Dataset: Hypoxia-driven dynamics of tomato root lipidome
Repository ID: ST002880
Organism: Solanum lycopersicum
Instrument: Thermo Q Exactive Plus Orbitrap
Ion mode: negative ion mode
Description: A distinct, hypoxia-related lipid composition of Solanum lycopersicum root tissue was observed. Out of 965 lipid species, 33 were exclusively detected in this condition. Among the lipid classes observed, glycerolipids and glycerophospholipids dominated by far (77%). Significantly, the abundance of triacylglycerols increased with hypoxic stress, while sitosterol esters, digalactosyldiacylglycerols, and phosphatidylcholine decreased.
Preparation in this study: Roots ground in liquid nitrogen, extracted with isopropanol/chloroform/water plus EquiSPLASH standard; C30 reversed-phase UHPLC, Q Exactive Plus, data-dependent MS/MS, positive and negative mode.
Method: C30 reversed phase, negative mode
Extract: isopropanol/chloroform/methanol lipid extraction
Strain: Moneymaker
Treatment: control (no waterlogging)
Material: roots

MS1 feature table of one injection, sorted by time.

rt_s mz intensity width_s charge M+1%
450 158.9673 1.2e5 28 - -
450 525.3805 5.5e4 9 - -
451 115.8789 1.4e5 33 - -
451 112.9450 1.1e5 14 - -
451 158.9088 9.1e4 33 - -
451 144.8648 8.8e4 65 - -
451 115.9405 8.3e4 81 - -
451 116.8861 8.2e4 30 - -
451 260.9052 6.4e4 9 - -
455 100.9245 5.7e5 10 - -
455 465.3044 1.5e5 11 1 45
455 369.1739 6.9e4 19 - -
456 309.2074 1.5e5 14 1 24
456 115.9602 1.4e5 17 - -
456 159.0403 9.5e4 36 - -
458 130.9278 4.3e5 16 - -
458 115.9154 1.8e5 31 - -
458 329.9018 5.3e4 23 - -
459 134.9206 2.7e5 114 - -
459 158.9813 1.1e5 33 - -
459 403.3068 9.5e4 19 - -
459 116.8867 6.5e4 16 - -
464 130.9278 4.2e5 6 - -
464 113.0233 1.6e5 27 - -
469 144.9300 7.8e4 50 - -
469 144.8667 4.9e4 16 - -
470 335.9123 1.2e5 68 - -
470 513.3799 8.3e4 32 1 35
472 605.4062 2.8e5 7 1 43
472 118.9314 1.2e5 13 - -
473 100.9245 5.0e5 10 - -
473 561.3798 2.8e5 9 1 27
473 641.4272 1.5e5 10 1 35
473 371.8859 9.2e4 69 - -
473 642.3475 5.7e4 7 - -
474 260.8990 2.3e5 367 - -
474 116.9237 1.2e5 66 - -
476 112.9977 6.8e4 38 - -
481 144.9796 7.8e4 55 - -
482 115.9604 1.4e5 10 - -
487 228.9055 1.3e5 73 - -
487 445.8206 5.0e4 118 - -
487 568.8308 4.9e4 13 - -
489 115.8786 1.4e5 15 - -
489 144.9164 1.1e5 21 - -
489 158.9098 7.3e4 33 - -
491 116.9228 1.2e5 9 - -
491 610.4094 8.3e4 8 - -
491 305.8969 5.9e4 38 - -
491 527.3953 5.6e4 20 - -
492 134.9206 2.9e5 29 - -
492 115.9151 2.2e5 36 - -
492 144.9165 1.3e5 27 - -
492 627.4488 1.2e5 6 - -
494 605.4064 2.7e5 18 1 41
494 117.9237 2.4e5 171 - -
494 116.9682 8.5e4 48 - -
495 130.9278 4.6e5 81 - -
495 102.9306 2.3e5 133 - -
495 118.9314 1.7e5 59 - -
495 115.9607 1.6e5 25 1 12
495 144.9795 8.4e4 41 - -
497 655.4433 4.2e5 8 1 39
497 128.9273 1.8e5 131 - -
497 158.9813 9.3e4 43 - -
497 112.9457 8.2e4 6 - -
497 116.9694 6.4e4 30 - -
497 159.0412 5.8e4 30 - -
499 160.9174 2.9e5 270 - -
499 115.8792 1.4e5 10 - -
499 443.8237 7.1e4 36 - -
499 158.9838 5.3e4 11 - -
500 213.9102 3.4e5 138 - -
500 159.9818 6.9e4 54 - -
500 707.4057 6.2e4 8 - -
502 580.3624 5.4e5 11 1 30
502 112.9973 6.9e4 13 - -
503 115.9156 1.9e5 26 - -
503 144.8649 8.2e4 49 - -
505 522.3567 3.1e5 10 1 23
505 112.9805 1.3e5 52 - -
505 112.9977 5.9e4 32 - -
505 681.4588 5.2e4 11 - -
507 100.9287 5.5e4 81 - -
508 734.4772 6.0e4 10 - -
510 513.3797 1.0e5 11 1 41
510 923.5058 7.6e4 10 1 46
515 112.9806 1.4e5 34 - -
515 113.0242 7.6e4 30 - -
515 642.3900 5.0e4 16 - -
516 199.1696 1.0e5 8 - -
516 484.4008 6.9e4 8 - -
516 840.5396 5.4e4 25 - -
518 134.9206 2.5e5 8 - -
518 116.9238 1.6e5 57 - -
518 176.9124 1.6e5 6 - -
518 641.4642 1.3e5 19 1 54
518 115.8779 1.2e5 32 - -
519 214.9088 1.1e5 109 - -
519 327.2907 5.6e4 13 - -
524 115.9151 2.0e5 64 - -
524 112.9806 1.6e5 19 - -
524 144.9165 1.1e5 78 - -
524 112.9447 9.7e4 47 - -
524 158.9078 6.6e4 45 - -
526 274.8960 2.1e5 222 - -
526 210.9159 1.9e5 110 - -
526 158.9805 8.2e4 13 - -
527 399.3479 1.4e5 11 1 20
527 102.9321 6.1e4 81 - -
527 162.9302 5.1e4 68 - -
529 567.8298 6.3e4 25 - -
530 198.8638 2.4e5 363 - -
530 542.1646 1.4e5 13 1 35
530 158.9815 1.3e5 14 - -
532 113.9876 5.2e5 170 - -
532 114.9886 1.2e5 149 - -
532 159.0397 9.8e4 19 - -
532 401.8810 8.2e4 120 - -
532 280.8985 6.7e4 16 - -
532 158.9638 5.5e4 13 - -
532 275.8960 5.4e4 29 - -
532 320.8608 4.9e4 27 - -
534 201.8584 4.7e5 371 1 8
534 226.9782 3.7e5 115 - -
534 112.9803 1.6e5 29 - -
534 248.9605 7.4e4 16 - -
534 399.1847 6.8e4 11 - -
534 456.8330 6.7e4 25 - -
535 639.4481 5.4e4 19 - -
537 428.1873 4.4e5 14 1 29
537 593.4061 2.2e5 13 1 34
537 338.8577 8.3e4 132 - -
537 193.9310 6.1e4 67 - -
538 383.1898 5.4e5 13 1 20
538 112.9809 1.5e5 14 - -
538 333.8561 1.4e5 142 - -
538 330.8571 1.3e5 123 - -
538 953.5482 6.8e4 10 - -
538 150.9901 6.8e4 11 - -
538 116.8867 6.4e4 24 - -
540 158.9675 1.6e5 76 - -
540 283.2644 1.4e5 18 - -
540 329.2701 9.1e4 10 - -
540 132.9150 4.9e4 30 - -
542 158.9814 1.5e5 35 - -
542 643.1787 1.4e5 22 1 55
542 143.0339 7.7e4 67 - -
542 159.9818 7.0e4 53 - -
542 157.9834 5.3e4 49 - -
542 597.1891 5.0e4 24 - -
543 100.9246 5.7e5 30 - -
543 160.9783 2.8e5 162 - -
543 620.4254 1.4e5 19 - -
543 115.9606 1.4e5 14 - -
543 119.9334 5.3e4 78 - -
545 527.3956 2.9e5 19 1 45
545 340.2365 1.9e5 22 - -
546 158.9681 1.6e5 24 - -
548 158.9091 1.1e5 26 - -
550 683.4744 1.1e5 21 1 56
550 127.0388 7.4e4 114 - -
550 307.9044 7.3e4 138 - -
551 619.4219 3.9e5 18 - -
551 624.4250 2.3e5 11 1 28
551 115.8786 1.6e5 27 - -
551 160.9901 1.2e5 192 - -
551 261.9142 9.2e4 59 - -
551 113.0246 5.5e4 6 - -
551 132.8723 5.4e4 29 - -
553 399.3480 1.4e5 18 - -
553 118.9314 1.3e5 40 - -
553 144.9587 1.1e5 105 - -
553 820.5129 5.0e4 19 - -
556 837.4835 2.6e5 8 1 59
556 244.8486 1.3e5 40 - -
556 115.9602 1.3e5 18 - -
556 159.0402 9.2e4 19 - -
556 332.8554 8.5e4 53 - -
556 112.9976 7.0e4 29 - -
556 443.8234 5.6e4 51 - -
558 853.4879 4.8e5 8 1 49
558 336.8558 2.0e5 132 - -
558 115.8795 1.1e5 8 - -
558 301.9042 8.8e4 27 - -
558 213.9182 7.0e4 29 - -
559 112.9809 1.6e5 21 - -
559 116.9230 1.3e5 125 - -
559 112.9457 1.2e5 10 - -
559 158.9100 8.8e4 8 - -
561 594.3779 4.9e5 13 1 33
561 242.9057 1.3e5 210 - -
561 197.8559 1.0e5 32 - -
562 113.0232 1.9e5 14 - -
562 653.4640 5.1e4 21 1 62
564 417.8759 4.9e5 30 1 39
564 633.4373 6.7e4 19 - -
566 112.9802 1.6e5 35 - -
566 293.8699 8.1e4 32 - -
566 332.8268 6.7e4 26 - -
